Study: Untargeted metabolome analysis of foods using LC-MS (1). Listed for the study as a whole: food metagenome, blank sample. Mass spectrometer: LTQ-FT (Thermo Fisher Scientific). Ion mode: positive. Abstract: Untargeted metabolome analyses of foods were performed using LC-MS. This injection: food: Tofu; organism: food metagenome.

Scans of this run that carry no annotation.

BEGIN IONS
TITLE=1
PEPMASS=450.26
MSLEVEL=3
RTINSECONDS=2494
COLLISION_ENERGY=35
300.0824 4
328.8060 2
330.2677 8
354.0960 28
383.1797 6
384.1059 24
395.9492 9
414.2501 12
432.2543 100
END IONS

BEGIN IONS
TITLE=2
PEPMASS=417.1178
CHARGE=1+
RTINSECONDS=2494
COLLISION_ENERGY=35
255.0977 48
256.0800 100
END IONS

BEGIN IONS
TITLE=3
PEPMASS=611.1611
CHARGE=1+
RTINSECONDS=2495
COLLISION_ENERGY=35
287.0636 76
329.1900 3
353.1882 4
412.9174 4
431.0881 11
449.2296 100
END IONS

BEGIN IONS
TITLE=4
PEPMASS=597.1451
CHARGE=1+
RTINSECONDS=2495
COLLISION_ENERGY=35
206.2235 11
206.9757 54
219.0123 12
271.3033 21
272.1743 19
373.0264 14
416.2082 17
433.1434 26
434.0277 100
435.1400 73
522.0046 10
561.1328 10
565.0399 10
575.3690 10
578.5651 11
579.2102 31
582.8957 9
588.9236 11
END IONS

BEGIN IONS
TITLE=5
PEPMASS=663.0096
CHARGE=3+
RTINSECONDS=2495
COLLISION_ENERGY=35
535.0779 48
584.6332 22
587.3481 34
625.3942 3
641.1881 17
651.9936 5
714.5682 10
715.2326 6
758.3248 14
803.3831 4
831.7974 11
880.3221 100
881.1635 16
902.3774 6
919.4228 4
1908.6350 3
1925.8528 4
1931.6951 4
END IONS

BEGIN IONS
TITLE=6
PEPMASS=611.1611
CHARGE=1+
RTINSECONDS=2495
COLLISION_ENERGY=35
287.0748 46
288.1474 21
329.1700 7
382.8968 4
413.1691 2
414.3380 3
431.1360 8
449.1342 100
450.2536 38
491.3029 2
562.3444 3
588.6512 6
593.3958 3
594.2427 4
END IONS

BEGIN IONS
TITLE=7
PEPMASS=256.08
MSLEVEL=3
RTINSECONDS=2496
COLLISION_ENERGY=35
137.0145 29
137.9483 29
144.9474 8
146.0263 8
154.0725 4
157.9365 2
186.2809 3
199.1248 29
200.1315 100
210.0892 4
211.0924 4
212.0447 4
227.1357 12
228.1507 72
238.1407 29
END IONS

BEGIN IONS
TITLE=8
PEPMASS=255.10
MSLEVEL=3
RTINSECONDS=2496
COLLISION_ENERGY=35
120.9383 7
137.0045 52
138.0335 34
144.9977 11
145.9978 9
148.8499 3
172.0209 8
181.9540 4
184.1314 7
185.0975 8
186.1350 3
199.0111 82
200.0695 100
210.0985 4
227.0638 48
228.1264 54
237.1656 21
238.1658 22
END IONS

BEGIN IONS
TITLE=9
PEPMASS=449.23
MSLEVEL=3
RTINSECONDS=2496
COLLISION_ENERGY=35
287.2095 15
329.1525 15
353.2507 18
383.2174 22
395.1459 5
413.1294 15
431.1703 100
END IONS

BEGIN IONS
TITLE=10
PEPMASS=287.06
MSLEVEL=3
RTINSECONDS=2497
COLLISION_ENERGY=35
120.9750 37
132.8135 33
146.9184 31
153.0101 35
165.1077 100
175.2347 13
177.3385 13
185.0625 16
197.1889 18
202.9770 70
213.1044 82
231.1501 54
241.1121 96
242.8730 21
245.1290 30
258.0995 77
259.2461 16
269.1956 44
END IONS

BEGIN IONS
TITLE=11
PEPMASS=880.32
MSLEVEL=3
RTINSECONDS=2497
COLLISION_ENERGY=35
429.3474 8
452.2533 6
535.1286 25
564.3715 6
592.3992 19
617.6199 9
663.4440 4
691.5054 11
692.3777 8
714.8382 9
758.1740 11
835.7579 19
844.7651 100
845.7442 13
856.3505 8
862.4585 10
871.3057 29
872.2134 9
END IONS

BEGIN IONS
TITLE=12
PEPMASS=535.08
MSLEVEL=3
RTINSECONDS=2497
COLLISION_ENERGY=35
407.7634 8
434.1423 10
452.2701 18
460.5452 7
469.4512 21
481.5620 10
482.9223 11
486.5749 26
490.4604 44
491.3303 9
499.5795 100
500.5184 11
505.0314 13
512.6182 8
514.2070 17
518.5284 8
526.0928 63
526.9045 26
END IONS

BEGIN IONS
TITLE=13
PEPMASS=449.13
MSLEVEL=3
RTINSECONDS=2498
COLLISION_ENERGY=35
287.2766 3
311.3099 3
329.1880 18
353.1082 18
383.2835 17
384.2455 5
395.2421 5
413.1610 21
431.2344 100
432.1189 4
END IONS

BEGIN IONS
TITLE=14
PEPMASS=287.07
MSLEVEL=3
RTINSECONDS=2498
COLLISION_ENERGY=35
153.0202 61
161.0916 10
165.1623 63
203.1144 9
213.2679 33
214.2445 61
241.1101 56
244.2481 10
249.0245 60
258.2534 100
269.0288 38
270.0865 18
END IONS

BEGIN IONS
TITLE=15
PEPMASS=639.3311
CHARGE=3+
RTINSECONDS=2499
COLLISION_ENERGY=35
499.5593 29
549.0767 11
563.6585 22
601.7878 3
605.6141 11
628.2066 6
679.1844 8
722.7558 9
795.9742 4
796.6581 6
844.8185 100
845.6439 13
902.3855 4
903.4514 2
906.9798 3
1906.0089 6
END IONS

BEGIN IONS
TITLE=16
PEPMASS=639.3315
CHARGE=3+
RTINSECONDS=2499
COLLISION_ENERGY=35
229.0459 2
499.5092 25
549.0176 12
563.5643 21
601.5806 3
605.4358 7
606.0544 3
627.9111 4
678.9869 7
722.6782 7
796.2811 8
844.7703 100
902.3801 4
919.4153 2
END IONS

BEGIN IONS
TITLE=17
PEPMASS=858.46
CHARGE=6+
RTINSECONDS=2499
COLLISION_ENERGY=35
655.4136 7
822.8936 7
895.4830 8
898.9850 100
910.1919 16
921.5488 26
927.8877 18
956.1024 9
964.5640 9
987.2004 7
988.3806 7
1020.5950 7
1123.4343 24
1939.0284 10
1949.3030 7
1963.4122 5
1981.1820 5
1991.1158 6
END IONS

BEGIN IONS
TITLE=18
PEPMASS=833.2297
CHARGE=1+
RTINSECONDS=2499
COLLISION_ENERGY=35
246.8423 99
508.0532 50
543.1391 57
544.2390 72
670.1381 63
721.6143 54
740.9568 49
758.9897 75
772.0901 51
775.6044 55
778.6193 68
780.4832 66
793.9416 57
795.0317 100
814.3817 57
816.6761 48
817.5859 48
821.5864 49
END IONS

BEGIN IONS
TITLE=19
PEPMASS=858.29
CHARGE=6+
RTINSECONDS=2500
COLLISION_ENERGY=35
655.3196 8
822.8284 9
873.3685 5
895.4590 6
898.9034 100
910.1943 11
921.4631 19
927.8498 16
947.1320 3
956.2009 10
964.5601 11
987.2075 10
988.4048 6
1016.0478 4
1122.7262 4
1123.3342 20
1911.2775 12
1945.7216 4
END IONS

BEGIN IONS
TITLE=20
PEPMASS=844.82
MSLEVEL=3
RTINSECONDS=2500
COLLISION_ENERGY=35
429.2823 14
479.2330 14
499.3272 38
546.3906 29
549.0442 10
592.2326 36
663.4193 16
673.2922 16
691.3772 48
713.8140 14
722.5064 13
723.2332 14
823.5690 38
826.7939 12
827.5897 12
830.1292 11
835.8275 100
836.4920 16
END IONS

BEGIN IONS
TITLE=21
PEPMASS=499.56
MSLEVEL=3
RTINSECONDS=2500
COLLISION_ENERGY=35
175.1736 12
195.2044 4
226.0791 7
376.9828 4
393.8401 6
421.4138 10
425.3582 7
442.3486 12
445.6234 8
450.9073 41
451.6266 11
452.4142 13
460.4077 5
469.4085 20
481.6417 11
482.6091 13
490.6021 100
491.4546 4
END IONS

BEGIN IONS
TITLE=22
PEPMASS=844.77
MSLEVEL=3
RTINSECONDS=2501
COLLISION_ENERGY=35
452.3531 11
479.1486 9
499.4286 35
546.4234 18
564.3700 11
574.4180 17
592.3307 35
663.4568 8
673.5445 24
679.2110 19
691.4102 34
722.6529 10
796.2348 10
823.4414 31
824.4844 14
826.9362 13
829.7459 12
835.8368 100
END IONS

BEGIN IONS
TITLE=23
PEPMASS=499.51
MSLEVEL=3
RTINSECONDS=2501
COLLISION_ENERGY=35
175.2344 2
305.8278 2
372.8028 3
384.1158 2
393.3701 2
394.0979 5
421.3482 10
429.7867 3
433.7020 3
450.9080 27
452.2541 5
460.4732 3
469.4755 17
481.5893 7
482.5159 7
490.6209 100
491.4154 3
END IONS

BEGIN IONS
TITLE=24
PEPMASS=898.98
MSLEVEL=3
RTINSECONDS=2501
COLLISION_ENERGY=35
424.8256 10
465.4025 19
564.9204 16
565.6922 18
634.2100 11
762.6351 13
765.6354 11
782.7084 10
813.4038 10
816.7399 11
836.9464 9
853.2792 22
854.6874 22
858.6671 32
869.3184 11
873.0403 41
873.8065 100
876.5143 17
END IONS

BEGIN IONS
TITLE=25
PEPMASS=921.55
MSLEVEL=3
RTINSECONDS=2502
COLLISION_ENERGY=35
488.2764 19
556.8349 16
564.9166 21
571.1658 11
616.4808 11
849.6436 14
869.2798 71
873.4986 100
875.7192 12
895.8436 44
899.0549 62
903.9850 4
END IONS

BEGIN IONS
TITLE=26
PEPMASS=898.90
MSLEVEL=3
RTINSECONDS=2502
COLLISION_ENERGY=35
313.0807 3
412.2701 3
556.5443 4
564.8751 13
673.8999 4
688.4294 5
716.3346 4
782.5879 4
835.0837 7
853.4278 11
855.0750 6
858.6855 7
862.7378 4
864.4205 4
868.7631 21
869.4526 5
873.4101 100
877.3642 4
END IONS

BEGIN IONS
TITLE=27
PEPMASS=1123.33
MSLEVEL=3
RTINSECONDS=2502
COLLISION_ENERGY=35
355.3429 18
512.7851 26
596.5100 45
738.4769 27
766.4020 47
782.4067 27
816.4996 25
837.4624 37
853.2361 77
855.2877 24
1000.8018 21
1014.8838 33
1058.1261 57
1073.0913 100
1083.3778 32
1100.5000 53
1107.9976 77
1110.1724 32
END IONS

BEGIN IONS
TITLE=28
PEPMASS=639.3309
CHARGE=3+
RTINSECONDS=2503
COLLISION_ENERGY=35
229.1170 4
499.5291 47
500.4601 4
549.1331 25
563.6078 43
601.7625 5
605.6660 23
628.3216 8
679.1573 17
722.4581 7
723.2078 7
796.0031 7
796.6306 9
803.4157 5
844.5618 99
845.2162 100
902.3592 9
919.4719 4
END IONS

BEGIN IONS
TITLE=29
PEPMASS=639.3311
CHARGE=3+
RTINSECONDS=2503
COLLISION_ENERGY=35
499.5051 25
549.0101 13
563.5562 24
601.5966 3
605.5524 12
628.0567 4
679.1949 10
722.4864 6
723.1190 2
796.0303 6
796.6671 4
803.3242 3
844.7708 100
902.4377 4
1859.8572 3
END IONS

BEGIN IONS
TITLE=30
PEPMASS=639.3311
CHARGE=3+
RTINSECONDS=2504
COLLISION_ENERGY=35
228.9875 3
499.4046 24
500.0925 10
548.9034 9
549.6207 6
563.6779 23
605.6564 12
628.1536 5
679.2859 12
722.5642 6
796.3301 9
844.8203 100
845.7337 21
902.4136 6
903.5532 3
919.4637 3
1731.7733 4
1830.2946 3
END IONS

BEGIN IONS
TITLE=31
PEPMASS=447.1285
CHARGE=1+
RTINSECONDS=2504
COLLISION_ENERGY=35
285.1149 100
END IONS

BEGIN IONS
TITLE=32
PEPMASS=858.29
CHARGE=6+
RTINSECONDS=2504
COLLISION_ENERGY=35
655.3480 8
822.9376 8
895.3135 6
898.9185 100
910.1893 14
921.4336 18
927.8477 12
956.0867 10
964.5129 9
987.1596 6
988.2180 6
988.8857 4
1020.5576 8
1123.2769 21
1907.1490 6
1943.1824 5
1977.2932 7
1989.0554 6
END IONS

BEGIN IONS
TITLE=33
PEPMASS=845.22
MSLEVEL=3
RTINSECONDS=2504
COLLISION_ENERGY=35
499.3702 56
546.5028 27
549.2554 17
592.3509 40
663.5960 14
673.3441 15
691.4892 48
692.4030 16
713.4912 13
714.1802 14
722.6777 30
723.6100 13
805.6575 14
823.5231 49
824.5633 26
826.9495 14
835.7657 100
836.7276 31
END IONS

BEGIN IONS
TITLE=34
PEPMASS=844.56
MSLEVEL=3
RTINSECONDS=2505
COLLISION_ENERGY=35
461.3531 18
499.4398 47
549.2232 31
574.4523 14
592.3017 31
593.3688 14
605.8345 17
673.5009 13
679.3862 16
691.5355 29
692.2776 21
722.4921 18
723.1440 21
801.7223 18
823.4882 71
824.6613 21
827.0491 20
836.0002 100
END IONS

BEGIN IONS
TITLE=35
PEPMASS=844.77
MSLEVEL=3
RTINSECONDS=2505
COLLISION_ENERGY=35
479.3531 18
499.5472 50
546.4431 29
549.0992 26
564.3104 29
592.2797 43
593.1177 18
605.5425 30
663.3599 23
673.4678 23
691.4307 49
692.2405 33
820.5262 23
823.4714 93
826.8627 19
829.6657 24
830.3458 22
835.8531 100
END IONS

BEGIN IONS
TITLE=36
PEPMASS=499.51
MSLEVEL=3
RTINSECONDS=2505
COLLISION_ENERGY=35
175.1625 3
355.3557 3
378.9569 3
384.8524 4
393.7305 4
412.2286 7
442.4513 10
450.9146 28
452.3708 19
469.2943 19
469.9089 12
475.4269 8
478.8769 5
481.3243 12
482.4261 6
483.3402 3
490.5405 100
491.3406 11
END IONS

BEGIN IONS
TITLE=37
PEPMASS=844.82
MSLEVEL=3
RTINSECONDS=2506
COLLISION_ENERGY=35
332.1812 11
490.5319 16
499.5919 45
546.4514 28
549.1595 22
574.2004 11
592.4152 35
673.4544 35
679.1129 14
691.3591 41
722.5513 17
787.0798 11
823.5954 31
824.6649 28
827.0556 11
829.9079 15
835.8570 100
836.6368 28
END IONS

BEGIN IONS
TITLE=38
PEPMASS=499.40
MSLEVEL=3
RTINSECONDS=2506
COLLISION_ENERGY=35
175.1577 7
393.6011 7
402.5215 4
417.0623 5
421.0247 5
442.3918 6
451.0286 21
452.2363 8
456.3751 5
460.4994 3
464.7546 3
467.3840 3
469.4567 31
470.7093 3
472.5396 5
482.0832 7
490.7724 100
491.7880 6
END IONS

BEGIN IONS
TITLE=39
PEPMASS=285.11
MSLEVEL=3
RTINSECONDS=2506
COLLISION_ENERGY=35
145.0483 4
167.0889 8
197.0320 3
225.1430 12
229.1000 18
242.1132 2
253.0817 2
257.1038 10
267.0530 3
270.1228 100
END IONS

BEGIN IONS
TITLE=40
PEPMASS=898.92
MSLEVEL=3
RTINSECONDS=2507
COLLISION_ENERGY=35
412.3036 7
540.2498 7
565.2692 15
669.1786 8
718.5076 11
790.7270 7
820.7764 13
835.2198 7
836.8570 8
841.1153 10
854.6955 10
858.6710 16
861.3250 8
869.3708 19
873.2084 100
874.0683 23
874.7365 13
875.8620 14
END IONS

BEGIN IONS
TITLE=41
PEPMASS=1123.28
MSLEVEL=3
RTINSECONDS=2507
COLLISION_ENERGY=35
588.0150 10
836.1334 43
929.6543 17
948.1904 29
982.2903 16
1075.6011 50
1076.9070 41
1090.7435 100
1095.3322 34
1107.0020 28
END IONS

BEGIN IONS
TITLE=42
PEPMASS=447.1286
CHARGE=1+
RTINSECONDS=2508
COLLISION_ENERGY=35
285.1202 100
END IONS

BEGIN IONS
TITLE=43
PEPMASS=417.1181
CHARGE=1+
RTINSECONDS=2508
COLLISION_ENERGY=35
255.0779 100
END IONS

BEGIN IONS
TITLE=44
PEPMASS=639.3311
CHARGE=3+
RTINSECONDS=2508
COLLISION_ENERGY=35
229.1266 5
499.3124 39
499.9636 19
549.0923 24
563.6698 36
601.6882 6
605.5795 21
628.1695 5
679.1136 14
722.6110 17
749.7526 5
796.0148 8
796.6268 11
803.3761 4
844.5973 100
845.1973 92
902.3000 9
903.4142 4
END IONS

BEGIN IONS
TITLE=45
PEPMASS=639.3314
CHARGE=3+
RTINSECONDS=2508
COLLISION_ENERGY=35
499.4657 28
549.0387 15
563.5511 20
601.5234 3
605.6145 14
678.9424 8
679.6577 4
701.4467 3
722.6487 8
749.7574 3
796.2629 10
803.3765 2
844.7595 100
902.4630 4
919.4045 2
1910.9285 2
END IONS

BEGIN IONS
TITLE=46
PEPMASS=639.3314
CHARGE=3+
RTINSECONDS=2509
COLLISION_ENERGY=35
499.5460 28
500.4779 4
549.1132 11
550.0733 3
563.6211 21
605.6991 15
628.5547 3
679.1915 11
722.7209 8
796.0235 6
796.7427 7
803.2783 3
844.7996 100
845.5827 28
846.2466 4
902.4260 4
903.3172 4
1893.0724 5
END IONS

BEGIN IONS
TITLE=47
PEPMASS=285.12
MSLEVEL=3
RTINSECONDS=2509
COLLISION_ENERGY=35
145.0036 6
166.9786 6
197.0972 4
225.0424 13
229.0467 17
242.1196 2
257.1330 11
267.1271 2
270.0757 100
END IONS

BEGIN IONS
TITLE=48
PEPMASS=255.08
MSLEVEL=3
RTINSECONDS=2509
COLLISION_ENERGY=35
133.1437 3
136.9114 49
144.9991 6
152.8672 2
165.0396 4
181.1818 5
185.0567 6
199.0362 100
209.0436 7
211.1282 6
213.0816 3
227.1322 52
237.0222 17
END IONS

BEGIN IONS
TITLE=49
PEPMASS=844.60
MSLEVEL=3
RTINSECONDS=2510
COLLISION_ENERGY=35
499.5567 37
546.4859 46
549.0285 32
574.3287 47
592.2968 53
691.3745 82
692.3775 31
722.4427 45
723.2143 50
788.3814 32
796.3320 37
821.2501 35
823.5174 88
824.3161 67
826.7206 39
827.5421 29
835.5947 100
836.2414 39
END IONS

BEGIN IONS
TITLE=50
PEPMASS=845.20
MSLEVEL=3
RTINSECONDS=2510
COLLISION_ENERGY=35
479.2140 12
499.4698 23
546.5272 45
549.0224 21
574.3906 22
592.3571 32
663.3364 13
673.5583 14
691.3826 24
722.5392 20
723.2740 30
786.8536 18
792.3675 16
823.4479 46
824.5553 21
827.1958 20
835.8453 100
836.7563 21
END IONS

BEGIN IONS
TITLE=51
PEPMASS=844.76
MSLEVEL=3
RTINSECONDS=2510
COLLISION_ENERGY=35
303.3180 10
401.0378 9
429.3474 26
546.4007 30
547.4666 11
574.3506 14
592.3655 17
605.4127 18
673.6324 19
691.4517 39
692.3377 18
696.5711 16
713.5901 21
722.9578 28
823.5117 52
824.5446 9
827.5456 11
835.8679 100
END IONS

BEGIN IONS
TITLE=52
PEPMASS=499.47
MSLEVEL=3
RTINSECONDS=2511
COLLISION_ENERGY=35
175.0647 7
241.4785 5
254.1462 10
305.9712 12
341.2264 4
364.1821 4
393.9934 16
409.9284 10
421.2494 20
421.8587 10
442.9127 14
450.9482 14
452.2540 13
464.3799 6
469.3628 21
482.3643 37
490.3579 100
490.9920 13
END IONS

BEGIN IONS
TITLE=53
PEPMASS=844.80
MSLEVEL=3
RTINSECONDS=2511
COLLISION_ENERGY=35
490.9644 28
499.6257 65
546.3311 22
549.0668 22
564.3787 17
574.3924 20
592.3846 55
673.3672 25
679.1696 27
691.3199 34
692.2623 15
823.5503 45
824.6686 19
826.5793 17
827.3943 29
830.2260 19
835.7089 100
836.8367 26
END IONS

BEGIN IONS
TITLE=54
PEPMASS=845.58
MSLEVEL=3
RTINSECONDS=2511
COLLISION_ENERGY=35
499.2636 31
546.4718 27
564.9381 19
565.6090 17
574.2596 15
592.3913 50
593.3998 20
663.3935 14
674.4223 20
691.6201 25
692.4547 27
723.1881 13
812.8466 12
820.8109 12
823.5070 38
824.4909 38
827.6870 18
836.0844 100
END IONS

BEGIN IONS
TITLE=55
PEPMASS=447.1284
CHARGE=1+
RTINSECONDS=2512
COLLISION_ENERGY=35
285.0699 100
END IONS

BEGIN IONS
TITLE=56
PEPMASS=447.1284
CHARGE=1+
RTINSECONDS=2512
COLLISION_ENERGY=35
285.1270 100
286.1304 43
END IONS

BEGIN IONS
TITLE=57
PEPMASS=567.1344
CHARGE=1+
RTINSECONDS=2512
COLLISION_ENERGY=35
177.1552 12
257.1273 15
312.0692 5
344.3218 7
401.2005 6
445.3715 13
473.2705 10
491.3919 14
499.5444 84
517.6533 11
529.5790 7
531.1541 34
548.4844 33
549.1843 100
551.5180 9
557.1838 9
558.2238 5
561.5715 10
END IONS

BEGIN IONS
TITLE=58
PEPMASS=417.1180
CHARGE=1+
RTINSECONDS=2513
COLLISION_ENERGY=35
255.0793 100
END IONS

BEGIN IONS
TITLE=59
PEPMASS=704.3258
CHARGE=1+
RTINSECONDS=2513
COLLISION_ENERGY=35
235.2165 8
263.0517 46
317.1431 9
328.1960 5
334.0722 3
343.2657 12
362.1733 90
442.2161 23
447.2146 6
475.1187 100
477.0599 4
572.2867 6
590.2382 75
677.1461 3
680.9985 3
686.2358 15
689.6445 3
693.9778 3
END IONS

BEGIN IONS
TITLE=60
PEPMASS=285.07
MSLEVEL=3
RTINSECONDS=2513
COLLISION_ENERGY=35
145.0322 6
167.0195 6
196.9911 4
225.0259 16
229.1479 17
257.2136 11
267.2813 3
270.0676 100
END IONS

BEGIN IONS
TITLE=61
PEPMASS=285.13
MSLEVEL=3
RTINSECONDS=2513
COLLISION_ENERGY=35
144.9375 7
166.9480 7
197.0656 3
225.0606 12
229.0552 18
257.1314 9
270.0945 100
271.1575 15
END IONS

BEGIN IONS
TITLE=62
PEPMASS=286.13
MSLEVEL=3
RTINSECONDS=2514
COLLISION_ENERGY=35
144.8758 3
146.0753 2
167.1884 6
167.9091 5
225.7399 9
230.1482 27
258.2394 7
268.1097 8
270.1478 3
271.0635 100
END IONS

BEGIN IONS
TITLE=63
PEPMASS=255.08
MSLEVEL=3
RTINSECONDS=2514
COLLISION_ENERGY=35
137.0945 37
145.0388 16
156.9577 3
171.1275 6
181.1430 3
184.8352 4
199.1319 100
209.0930 6
215.2894 8
227.1059 69
237.0859 26
END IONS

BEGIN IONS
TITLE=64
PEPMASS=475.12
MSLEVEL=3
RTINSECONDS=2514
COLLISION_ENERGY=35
217.1220 9
247.3740 3
362.1729 100
388.5131 4
429.3028 10
447.1402 37
END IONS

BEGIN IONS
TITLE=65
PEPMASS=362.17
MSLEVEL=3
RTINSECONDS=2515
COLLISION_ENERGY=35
235.1490 4
262.8578 100
263.5084 3
302.1312 8
316.2458 4
317.1780 18
333.9557 6
END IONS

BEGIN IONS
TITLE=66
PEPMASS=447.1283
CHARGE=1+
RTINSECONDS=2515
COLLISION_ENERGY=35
285.1537 100
286.1423 84
END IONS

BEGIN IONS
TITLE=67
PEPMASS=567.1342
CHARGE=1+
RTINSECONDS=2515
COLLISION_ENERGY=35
177.1088 29
181.1539 5
344.2532 9
355.0815 9
356.0983 4
372.8189 5
401.2100 9
412.4937 4
426.9763 6
473.4559 9
490.5507 9
491.2380 5
499.3732 29
529.2845 17
531.1916 25
535.1284 5
548.2098 21
549.2206 100
END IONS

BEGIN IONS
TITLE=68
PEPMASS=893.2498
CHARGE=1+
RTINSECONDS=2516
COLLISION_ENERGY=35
421.1427 33
550.6636 25
581.5515 26
755.4057 13
800.1396 34
801.7480 20
808.1918 100
835.4903 15
870.8813 72
881.4474 44
END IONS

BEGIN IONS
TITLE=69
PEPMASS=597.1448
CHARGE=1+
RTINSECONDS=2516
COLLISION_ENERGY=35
207.0957 100
242.1781 20
317.3649 22
320.0112 20
339.1850 14
345.2638 20
346.1934 19
347.1533 20
405.1061 17
430.5068 18
434.1827 14
482.1985 15
515.1071 43
561.1871 71
578.7298 54
579.4600 51
587.9241 28
592.2868 22
END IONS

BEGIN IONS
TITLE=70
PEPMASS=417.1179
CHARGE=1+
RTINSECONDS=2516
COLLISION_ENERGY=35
255.0720 100
END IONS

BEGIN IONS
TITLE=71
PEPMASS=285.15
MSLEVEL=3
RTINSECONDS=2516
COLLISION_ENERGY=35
145.0016 5
166.9453 9
168.1048 2
197.0611 4
225.0301 14
226.1305 8
229.1201 20
230.1951 11
242.1618 2
257.1520 12
258.1512 6
267.0751 6
268.1434 3
270.0913 100
271.1671 59
END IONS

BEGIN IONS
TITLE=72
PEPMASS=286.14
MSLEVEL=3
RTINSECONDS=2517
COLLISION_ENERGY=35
145.0152 2
146.0083 4
166.9503 3
168.1476 4
225.2839 3
226.1095 7
229.2076 3
230.1835 19
243.1888 3
258.0146 11
268.0211 2
270.1169 8
271.0694 100
END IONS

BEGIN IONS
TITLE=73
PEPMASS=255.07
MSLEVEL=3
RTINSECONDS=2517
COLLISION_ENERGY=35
89.5318 5
136.9204 25
141.1087 2
145.0027 7
149.0941 6
158.8965 8
165.0925 5
181.2289 6
187.4378 3
199.0931 100
227.1691 43
237.0403 23
END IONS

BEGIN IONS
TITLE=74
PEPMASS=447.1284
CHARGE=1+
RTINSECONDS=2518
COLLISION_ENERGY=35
285.1348 100
286.1400 83
END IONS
